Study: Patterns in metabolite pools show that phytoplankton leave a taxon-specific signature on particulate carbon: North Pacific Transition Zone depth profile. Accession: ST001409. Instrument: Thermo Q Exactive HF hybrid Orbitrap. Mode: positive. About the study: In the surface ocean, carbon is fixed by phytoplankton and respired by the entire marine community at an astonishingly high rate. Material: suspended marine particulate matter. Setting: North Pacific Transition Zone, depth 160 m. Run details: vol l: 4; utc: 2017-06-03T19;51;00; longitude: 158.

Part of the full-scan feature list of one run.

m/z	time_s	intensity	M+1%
94.547	654	6.9e5	-
85.077	654	6.5e5	-
99.092	654	5.7e5	-
170.010	654	5.3e5	15
128.118	654	4.9e5	-
144.113	654	3.8e5	-
185.981	654	3.6e5	9
600.020	654	3.1e5	-
293.923	654	3.0e5	21
88.087	654	2.8e5	-
151.087	654	2.7e5	-
761.027	654	2.5e5	-
601.018	654	2.5e5	-
194.010	655	9.2e6	11
114.559	655	2.5e6	-
198.004	655	1.8e6	3
152.983	655	1.7e6	15
207.983	655	1.6e6	12
95.044	655	1.5e6	-
289.929	655	1.5e6	23
205.986	655	1.5e6	12
71.061	655	1.1e6	-
60.064	655	1.0e6	-
287.932	655	9.3e5	28
219.960	655	8.2e5	11
164.960	655	6.9e5	13
170.994	655	5.9e5	12
86.072	655	5.2e5	-
115.557	655	4.0e5	-
60.058	655	3.8e5	-
73.532	655	3.8e5	-
301.906	655	3.3e5	23
156.978	655	3.1e5	-
103.051	655	3.0e5	-
236.987	655	2.8e5	-
265.929	655	2.4e5	22
217.963	656	5.1e5	16
156.984	656	4.4e5	-
168.954	656	2.9e5	-
200.008	657	4.9e5	-
104.082	657	2.6e5	-
198.010	658	1.5e6	-
209.987	658	2.8e5	-
721.055	659	1.1e6	-
660.063	659	3.0e5	-
283.050	661	4.3e5	-
716.062	662	1.6e6	-
446.054	662	1.5e6	-
444.057	662	1.2e6	-
499.057	662	8.8e5	-
285.047	662	7.5e5	-
605.063	662	7.4e5	-
497.060	662	7.2e5	-
501.054	662	6.9e5	-
718.058	662	6.6e5	-
391.053	662	6.5e5	-
287.044	662	4.8e5	-
450.048	662	3.3e5	-
503.051	662	3.2e5	-
395.047	662	3.2e5	-
658.066	662	2.8e5	-
448.051	663	8.7e5	-
181.038	663	5.3e5	-
311.548	663	2.6e5	-
132.077	667	1.2e6	3
159.017	667	7.5e5	12
257.990	667	7.2e5	21
182.033	668	1.9e7	9
212.095	668	1.6e7	7
141.006	668	2.7e6	13
240.023	668	1.5e6	20
93.074	668	1.5e6	-
198.997	668	1.1e6	20
186.028	668	7.7e5	-
185.031	668	5.0e5	10
176.092	668	3.2e5	-
90.055	668	3.1e5	-
242.987	668	2.9e5	29
286.977	668	2.6e5	29
159.076	669	5.2e5	-
125.071	669	3.5e5	-
62.061	670	1.5e7	3
110.072	670	3.5e5	-
156.077	670	3.4e5	-
99.056	670	3.2e5	-
148.043	670	2.6e5	-
111.069	671	3.8e5	-
157.074	671	1.5e6	8
82.014	671	1.0e6	-
258.110	671	7.4e5	9
312.041	671	4.0e5	-
74.097	673	7.5e5	-
126.066	675	3.4e5	-
124.087	677	1.1e6	-
87.092	677	9.7e5	-
111.092	677	6.6e5	-
259.987	677	5.6e5	-
257.990	677	5.5e5	-
126.103	677	5.0e5	-
125.071	677	4.6e5	10
